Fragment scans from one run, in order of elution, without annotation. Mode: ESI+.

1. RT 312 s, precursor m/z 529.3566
81.078	3
155.024	5
169.041	6
171.017	6
179.005	6
195.002	12
196.978	6
197.014	74
198.016	11
199.000	7
210.995	8
213.011	92
214.010	12
214.994	12
215.025	22
216.990	4
229.005	82
230.005	18
231.020	39
232.021	8
232.999	13
234.998	4
247.015	100
248.016	17
249.016	14
309.135	8
529.353	11

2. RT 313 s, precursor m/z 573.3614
95.021	15
95.091	8
111.125	5
117.079	8
139.120	10
147.068	5
197.018	17
213.009	15
215.006	6
228.996	6
230.997	8
232.999	9
234.013	8
235.006	7
247.016	21
255.999	6
258.150	5
268.987	5
341.304	7
424.259	6
569.790	6
570.350	19
570.547	7
570.589	12
571.367	100
571.506	15
571.592	7
573.360	100

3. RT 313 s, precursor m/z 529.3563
169.040	11
171.022	5
179.005	9
195.001	17
196.982	5
197.015	89
198.016	13
198.999	5
210.994	12
213.009	88
214.009	19
215.004	10
215.025	11
215.989	4
217.008	3
229.004	88
230.002	18
231.020	36
232.023	7
233.004	19
234.001	3
247.014	100
248.016	12
249.008	10
250.004	4
309.142	9
310.144	3
423.254	3

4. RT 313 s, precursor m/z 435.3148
81.076	9
91.063	47
169.039	13
180.982	11
183.000	9
197.014	48
198.994	30
199.998	9
200.991	13
209.052	100
210.052	30
210.996	9
211.061	18
213.013	47
214.009	10
214.990	14
215.028	13
229.006	44
230.002	13
231.019	12
232.021	12
232.999	29
234.990	12
247.015	66
267.094	10
321.175	19
433.300	14
435.315	15

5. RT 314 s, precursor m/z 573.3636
79.032	7
81.074	6
83.095	8
91.062	7
107.090	6
115.058	5
157.023	7
171.020	5
172.987	6
173.013	13
197.018	14
213.013	9
229.009	5
230.999	11
233.006	6
247.017	10
248.997	6
320.166	5
342.310	6
570.347	18
570.468	8
570.503	6
570.595	6
571.362	100
571.452	11
571.501	33
571.602	15
573.362	95

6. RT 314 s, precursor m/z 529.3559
89.067	3
169.039	5
171.019	7
179.005	5
194.998	11
196.986	4
197.015	92
197.980	3
198.013	8
199.000	6
210.994	9
213.009	89
214.011	17
214.996	8
215.022	7
217.023	5
229.005	94
230.007	12
231.018	41
232.022	5
233.002	22
234.995	4
247.014	100
248.013	12
249.011	11
309.139	9
421.259	5
529.353	5

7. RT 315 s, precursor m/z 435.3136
91.064	100
92.066	7
109.074	18
110.077	6
151.028	7
169.039	18
171.016	13
180.983	6
193.052	8
196.978	11
197.015	24
198.019	7
198.993	23
209.051	87
210.051	28
211.066	13
212.071	7
213.009	31
214.009	7
214.989	24
217.002	22
229.006	26
231.018	14
232.998	28
247.013	27
321.174	9
433.306	8
435.308	7

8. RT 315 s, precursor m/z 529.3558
169.040	8
171.019	13
179.004	5
180.005	3
195.000	19
197.016	100
198.015	12
199.010	6
210.992	13
213.010	82
214.010	9
215.009	15
215.021	15
216.991	3
229.004	79
230.002	11
231.020	43
232.017	6
232.996	11
233.018	6
234.001	5
247.015	95
248.017	16
249.014	16
309.138	10

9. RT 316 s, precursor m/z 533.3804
171.020	7
179.005	5
194.999	16
196.000	8
196.979	9
197.015	81
198.015	22
199.012	18
210.994	13
213.009	100
214.009	21
214.998	20
216.002	4
216.026	5
217.006	11
229.004	79
230.004	16
231.019	39
232.020	8
233.001	28
233.999	8
234.997	12
247.014	87
248.013	19
249.012	22
309.138	10
517.393	4
531.356	7

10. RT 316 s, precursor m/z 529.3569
77.012	5
169.039	5
171.015	4
179.003	12
192.988	4
194.999	28
196.001	6
197.015	97
198.018	16
198.998	6
210.996	12
213.010	100
214.009	12
214.990	9
215.022	22
216.988	4
217.008	6
229.003	78
230.005	19
231.018	39
232.020	13
233.000	11
247.015	99
248.014	11
249.012	10
309.137	10
421.261	4
529.359	15

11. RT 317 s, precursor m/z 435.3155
91.064	92
92.066	7
109.075	14
169.039	23
172.019	4
180.983	8
193.058	5
194.994	5
197.012	16
198.011	4
198.994	19
209.052	100
210.052	12
211.029	10
211.056	13
213.009	25
214.013	5
214.988	13
217.002	10
229.000	15
230.002	6
231.018	13
232.997	17
247.017	35
249.018	5
321.177	14
433.298	9
435.312	6

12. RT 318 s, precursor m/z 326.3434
104.975	11
153.004	8
155.026	7
171.026	8
174.142	9
186.993	10
193.107	9
197.016	6
198.018	7
210.130	7
210.995	9
213.002	7
214.158	9
229.003	7
258.140	10
260.951	10
272.142	12
284.329	7
295.020	4
299.017	7
305.690	4
313.081	8
324.273	6
326.346	100

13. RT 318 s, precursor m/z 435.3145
77.049	12
91.063	73
109.073	16
167.062	6
169.039	13
171.026	6
197.014	27
201.010	5
209.025	7
209.051	100
210.050	17
211.063	18
213.008	34
214.993	11
215.984	4
216.011	5
217.007	14
218.984	4
229.004	23
231.019	12
232.020	4
233.004	16
247.014	25
249.012	8
321.175	8
322.175	6
323.179	4
435.317	8

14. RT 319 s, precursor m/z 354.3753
84.952	6
86.114	7
89.977	8
108.051	7
124.095	9
127.119	14
149.015	13
155.024	7
171.013	5
172.081	7
173.050	8
200.039	8
211.081	8
216.992	11
222.013	8
244.225	10
268.052	4
271.323	10
295.103	9
295.141	9
310.281	8
312.297	6
312.332	9
312.359	11
313.672	10
339.237	10
352.297	8
354.374	100

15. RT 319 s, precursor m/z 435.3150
77.049	13
91.064	100
92.065	15
95.093	5
109.074	10
167.061	8
169.039	18
171.020	7
180.986	6
197.017	27
198.997	10
209.053	82
210.054	22
211.046	8
211.066	8
212.070	8
213.008	30
214.996	9
217.006	17
227.029	5
229.004	34
231.019	15
233.002	16
247.015	18
248.012	9
321.178	14
433.296	15
435.311	11

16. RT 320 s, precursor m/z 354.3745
79.061	7
83.094	7
105.078	9
125.055	9
131.007	5
148.096	13
161.015	8
165.032	9
168.979	9
171.047	6
172.067	8
179.068	5
187.003	8
189.019	8
194.021	6
199.995	6
201.963	5
215.073	6
228.997	6
230.142	8
240.162	8
254.946	6
255.125	5
267.141	5
275.049	6
285.314	7
312.368	8
354.376	100

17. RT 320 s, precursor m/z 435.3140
77.049	16
91.065	100
109.073	11
169.040	19
179.007	6
180.982	6
193.063	10
197.016	23
198.014	6
198.990	7
209.052	83
210.055	17
210.996	7
211.042	10
211.064	12
213.012	22
213.068	7
214.990	20
217.010	6
229.005	10
231.020	20
233.001	21
247.015	22
248.015	11
248.991	8
249.009	6
321.179	10
435.315	12

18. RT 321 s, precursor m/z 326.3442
75.072	5
85.109	4
116.109	2
126.975	4
129.989	5
131.001	4
132.985	5
145.068	7
149.076	3
152.020	7
158.156	4
159.119	4
166.987	4
193.124	5
200.951	2
210.079	8
213.013	4
215.997	6
230.973	6
261.899	2
264.989	5
285.332	3
305.198	5
305.701	5
309.108	3
326.343	100

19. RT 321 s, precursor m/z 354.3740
77.067	7
81.079	8
84.087	7
103.043	7
124.042	7
133.004	7
143.076	6
145.018	5
151.124	5
159.078	5
172.009	4
183.108	6
184.960	7
189.025	8
197.011	8
214.989	7
235.075	5
240.065	6
248.014	5
297.171	5
321.917	5
327.180	5
352.269	5
354.373	100

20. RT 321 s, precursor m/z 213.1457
92.054	7
105.047	7
113.022	35
119.064	25
129.052	100
130.043	7
131.053	12
145.051	23
146.044	9
169.044	9
171.201	10
173.095	9
175.110	9
179.109	8
195.093	10
195.122	11
196.097	12
196.136	5
197.088	7
213.143	55

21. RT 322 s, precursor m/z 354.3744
85.113	10
108.049	9
116.109	9
149.084	7
151.009	10
155.148	10
161.018	6
171.020	5
177.188	5
189.006	5
209.101	7
213.017	14
230.150	6
240.071	8
244.119	6
247.017	6
254.980	7
255.115	9
258.230	7
275.271	6
279.096	11
281.069	7
287.908	4
293.210	9
311.188	6
312.348	7
352.301	4
354.370	100

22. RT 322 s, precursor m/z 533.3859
169.038	7
179.004	7
194.998	13
197.016	92
198.016	23
198.994	14
199.012	18
210.994	12
211.993	6
213.010	100
214.010	23
214.990	26
215.025	19
217.004	17
229.004	80
230.005	24
231.019	42
232.021	10
233.000	19
234.996	11
247.014	95
248.013	29
249.011	18
282.281	39
283.278	6
295.126	5
309.140	5
517.393	6

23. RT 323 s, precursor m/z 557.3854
180.984	9
183.000	13
195.000	17
197.015	100
198.013	17
198.995	46
201.017	7
210.994	10
213.010	95
214.010	13
214.989	46
215.023	12
217.004	38
229.006	76
230.005	12
231.020	31
232.019	9
233.000	61
233.999	10
247.016	96
248.013	13
248.994	15
249.011	14
295.122	10
309.136	9
517.393	50
518.393	20
519.396	8

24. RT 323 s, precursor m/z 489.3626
169.025	14
171.010	23
180.905	16
183.000	15
194.997	25
196.978	28
197.014	100
198.015	15
198.997	48
200.991	15
213.010	93
214.007	15
214.988	35
215.030	17
215.995	21
217.003	69
218.014	14
229.001	93
231.019	33
233.001	56
234.994	18
247.015	94
248.019	24
269.010	25
281.098	16
487.339	31
487.494	27
489.364	78

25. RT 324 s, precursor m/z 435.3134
91.064	70
92.065	9
93.041	5
109.073	24
169.037	18
170.041	5
171.023	5
179.007	5
182.998	6
195.001	9
196.983	5
197.012	15
198.995	5
209.052	100
210.051	24
211.068	18
213.012	14
214.990	9
217.004	11
225.041	8
229.006	36
231.019	6
232.996	13
247.017	6
248.022	7
321.177	16
322.178	6
435.312	13

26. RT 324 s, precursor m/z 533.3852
179.005	9
194.997	17
196.003	5
197.016	84
198.015	20
198.996	10
210.991	6
213.010	94
214.011	16
214.989	19
215.008	20
217.005	14
228.976	6
229.005	78
230.004	26
231.021	42
232.018	11
233.000	20
233.999	11
234.996	8
247.015	100
248.014	23
249.011	14
281.300	6
282.283	63
309.138	11
421.261	5
517.401	11

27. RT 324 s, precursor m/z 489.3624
137.023	14
171.017	17
179.006	15
180.985	34
182.996	21
195.003	11
196.983	27
197.014	95
198.019	17
198.995	47
200.998	16
212.985	15
213.013	90
214.012	14
214.988	39
217.003	21
229.005	100
230.008	12
230.998	13
231.021	27
232.998	75
234.984	15
247.013	97
248.015	24
249.003	12
295.128	13
311.111	12
489.367	25

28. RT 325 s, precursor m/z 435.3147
89.065	5
91.063	100
109.074	6
155.027	6
169.041	21
193.056	10
197.015	22
198.017	11
198.996	18
209.051	97
210.053	13
211.035	6
211.063	19
212.065	6
213.012	19
214.996	11
217.004	8
229.003	6
231.019	7
232.999	10
234.998	7
247.018	21
249.014	8
321.174	15
322.178	7
323.191	5
433.321	5
435.318	13

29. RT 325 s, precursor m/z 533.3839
179.004	8
194.998	24
197.015	77
198.016	15
198.996	12
199.013	12
210.995	14
213.010	73
214.010	16
214.989	16
215.028	14
217.009	7
227.201	5
229.006	74
230.006	17
231.020	42
232.023	11
233.001	20
247.015	100
248.014	19
249.008	8
250.010	5
281.299	10
282.281	77
283.285	6
309.140	11
310.142	7
517.393	8

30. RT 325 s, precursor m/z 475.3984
79.031	3
79.063	3
107.072	3
121.019	6
136.042	3
137.013	16
138.988	4
139.025	10
153.009	11
155.023	40
156.025	8
157.004	29
171.018	100
172.015	7
173.014	4
176.012	4
189.023	9
213.004	4
216.983	4
247.015	4
299.168	4
473.316	4
473.345	4

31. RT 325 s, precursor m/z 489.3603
155.023	17
156.024	11
171.016	16
183.000	13
194.997	31
197.015	100
198.016	27
198.995	33
213.010	73
214.004	10
214.992	37
217.000	42
218.998	12
229.003	73
230.005	19
230.988	14
231.020	15
232.998	43
233.998	15
247.015	77
248.018	17
249.000	25
267.093	9
285.008	10
309.138	16
487.368	8
487.495	15
489.362	36

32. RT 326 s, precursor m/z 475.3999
75.033	4
93.035	3
121.020	6
137.012	8
139.029	4
153.007	11
155.024	38
156.023	4
156.981	5
157.002	6
171.018	100
172.017	18
172.997	3
173.016	4
213.007	6
229.005	3
239.114	4
473.482	3
475.399	7

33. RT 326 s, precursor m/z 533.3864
195.000	7
197.014	48
198.015	9
198.997	5
210.995	11
213.010	49
214.009	8
214.995	5
215.024	8
217.003	7
229.004	40
230.003	10
231.020	20
232.020	4
232.999	12
247.015	44
248.016	12
249.007	7
281.297	7
282.281	100
283.286	10
299.310	7
309.136	7
421.261	3
517.391	5

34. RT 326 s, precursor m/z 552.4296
83.091	5
169.038	4
194.998	10
197.012	45
198.992	13
210.999	8
213.010	37
214.990	22
215.996	7
217.002	23
229.004	24
231.017	17
232.998	29
234.995	6
247.018	34
248.013	7
248.999	9
254.248	4
295.129	6
298.347	20
299.346	4
309.138	10
373.073	4
517.391	29
518.393	14
519.393	6
550.576	8
550.630	100

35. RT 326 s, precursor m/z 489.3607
135.048	9
135.123	9
153.009	13
155.022	17
169.041	17
172.019	9
173.040	9
182.981	10
195.000	21
197.013	80
197.979	12
198.017	16
198.994	56
213.011	58
214.010	13
214.988	45
215.024	15
217.007	39
229.001	47
231.015	40
232.943	10
232.998	73
247.015	100
249.006	11
269.020	14
329.129	10
487.359	23
489.360	48

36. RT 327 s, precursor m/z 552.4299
169.037	7
180.987	6
182.999	11
195.000	15
197.016	72
198.016	11
198.998	27
199.994	8
200.988	7
201.008	7
210.996	6
213.010	69
214.008	8
214.990	41
215.027	10
215.988	6
217.007	34
229.003	56
231.019	38
232.023	6
233.000	44
234.002	7
247.016	68
249.007	14
298.350	17
517.392	17
518.394	8
550.629	100

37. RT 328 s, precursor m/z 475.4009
121.020	5
123.003	4
137.013	14
138.990	3
139.027	3
141.008	3
153.006	7
155.024	32
157.012	4
162.060	3
171.019	100
172.014	12
173.009	5
197.016	4
215.010	4
251.057	3
287.764	4
370.148	4
424.319	4
473.317	5
473.368	5

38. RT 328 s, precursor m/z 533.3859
195.000	4
197.015	13
213.011	13
214.991	4
229.005	15
231.018	5
232.999	4
247.014	15
281.298	8
282.281	100
283.284	11
299.308	6
310.310	3

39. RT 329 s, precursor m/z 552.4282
179.008	8
183.000	5
194.996	5
196.979	9
197.015	37
198.018	17
198.997	29
210.993	6
213.010	44
214.013	8
214.990	32
215.030	6
217.004	23
229.003	33
230.008	7
230.983	5
231.020	44
233.001	31
247.015	70
282.286	5
295.120	7
296.324	6
298.350	12
309.139	6
517.393	33
518.394	14
519.394	8
550.631	100

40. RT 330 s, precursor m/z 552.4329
179.005	11
180.985	10
183.000	17
194.998	13
196.978	7
197.015	64
198.015	10
198.994	25
210.993	8
213.010	67
214.011	13
214.988	31
215.023	10
217.002	22
225.047	7
229.004	62
230.005	9
231.020	30
233.000	56
247.015	100
248.015	20
248.980	7
249.011	19
298.348	15
309.138	8
517.391	28
518.404	10
550.630	88

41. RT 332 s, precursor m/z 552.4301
85.112	9
179.007	7
180.985	9
183.000	13
195.000	11
197.014	82
198.010	10
198.995	46
213.009	68
214.012	20
214.987	32
215.029	9
217.005	27
229.006	79
230.006	13
231.018	30
233.002	44
233.998	14
234.992	12
247.016	82
248.994	10
295.128	12
298.351	29
300.355	8
309.140	15
517.392	49
518.398	31
550.629	100

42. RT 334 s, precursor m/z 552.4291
77.011	7
77.048	7
182.996	13
197.016	77
198.021	7
198.995	26
210.994	10
213.010	58
214.015	8
214.957	8
214.992	33
215.025	19
217.000	23
229.005	71
230.003	18
231.018	34
232.023	8
232.998	59
234.997	10
247.014	70
248.013	8
249.002	7
295.122	18
311.123	8
517.391	38
518.399	8
520.416	7
550.626	100

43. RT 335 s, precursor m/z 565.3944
91.063	16
171.018	10
179.002	9
182.982	13
195.003	25
197.015	100
198.011	14
198.995	38
199.995	12
210.995	10
213.010	77
214.989	43
217.006	30
218.020	9
219.008	11
229.003	41
231.021	29
232.014	12
232.997	44
233.997	10
234.999	20
247.014	80
248.013	17
249.004	14
295.132	9
310.309	10
563.366	9
565.390	14

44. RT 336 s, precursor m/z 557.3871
179.004	15
183.000	15
195.000	17
196.986	11
197.016	92
198.015	18
198.996	50
199.995	9
210.993	13
213.010	98
214.010	14
214.990	47
215.020	16
215.990	10
217.004	49
219.002	9
229.004	81
230.005	16
231.020	53
232.019	10
233.000	62
233.999	11
247.015	100
248.015	15
249.000	12
295.122	11
517.393	32
518.393	12

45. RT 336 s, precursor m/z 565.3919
95.091	17
171.017	12
179.006	16
183.001	25
194.999	23
197.015	76
198.015	16
198.995	32
200.011	13
200.998	14
210.995	17
213.010	100
214.009	29
214.989	31
217.006	26
229.005	66
231.023	47
232.012	13
233.000	56
234.011	14
234.995	14
247.017	90
248.010	16
248.996	17
249.018	13
282.280	37
310.314	51
565.397	15

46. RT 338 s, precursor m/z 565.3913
89.067	17
97.109	12
194.997	9
197.017	75
198.990	10
199.012	13
201.000	10
213.008	84
214.993	16
215.020	11
216.002	13
217.007	35
229.005	50
230.986	15
231.019	22
233.000	39
233.998	9
247.014	100
248.016	12
248.995	13
250.004	9
264.010	10
282.280	64
283.283	12
308.299	11
309.139	16
310.315	41
311.315	9

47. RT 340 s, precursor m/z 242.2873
95.027	6
108.048	5
111.015	4
113.028	12
124.083	3
126.127	3
128.998	4
129.052	45
130.053	5
131.011	4
131.032	9
133.022	11
145.046	12
147.042	11
163.100	4
169.051	6
171.077	4
187.072	6
197.063	6
223.166	11
225.145	3
242.287	100

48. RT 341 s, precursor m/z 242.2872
81.075	7
85.107	7
86.066	6
95.023	10
97.015	6
111.045	5
113.019	16
115.020	12
118.035	5
128.061	5
129.054	81
130.057	6
131.032	17
133.026	24
140.109	3
145.046	31
147.021	5
147.042	19
160.067	8
200.144	4
221.113	5
223.173	16
224.122	5
225.153	9
242.289	100

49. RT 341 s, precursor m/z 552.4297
180.985	9
183.004	10
195.000	9
196.981	16
197.015	83
198.012	8
198.992	40
210.992	14
213.011	86
214.990	53
215.023	16
217.005	47
229.004	96
231.019	41
232.999	78
233.997	10
247.015	100
248.013	8
248.996	13
249.010	14
282.287	19
295.124	12
296.297	9
298.353	11
299.352	8
517.395	40
518.395	21
550.629	50

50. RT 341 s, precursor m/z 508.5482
81.078	5
95.094	15
97.070	8
109.041	4
124.068	6
126.139	6
151.096	4
171.154	6
214.228	5
227.225	5
254.251	27
256.267	4
284.034	4
284.296	21
292.127	5
293.210	4
336.236	4
347.082	5
382.422	5
424.341	4
454.447	4
457.365	4
466.538	6
467.543	4
494.368	4
505.336	9
506.541	4
508.546	100

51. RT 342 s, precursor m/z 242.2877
85.108	9
95.026	16
102.044	4
111.024	4
111.042	4
113.019	30
114.021	8
121.101	6
127.039	4
129.053	96
130.050	4
133.027	6
145.048	15
146.024	6
146.045	9
147.045	11
151.070	7
163.104	7
184.096	8
208.131	4
223.169	5
225.151	9
242.287	100

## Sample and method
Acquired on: impact
Run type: blank
Method: aqueous extract, LC-MS positive
Project: Leishmania major ear infection Apr 2017
Keywords: cutaneous leishmaniasis, ear
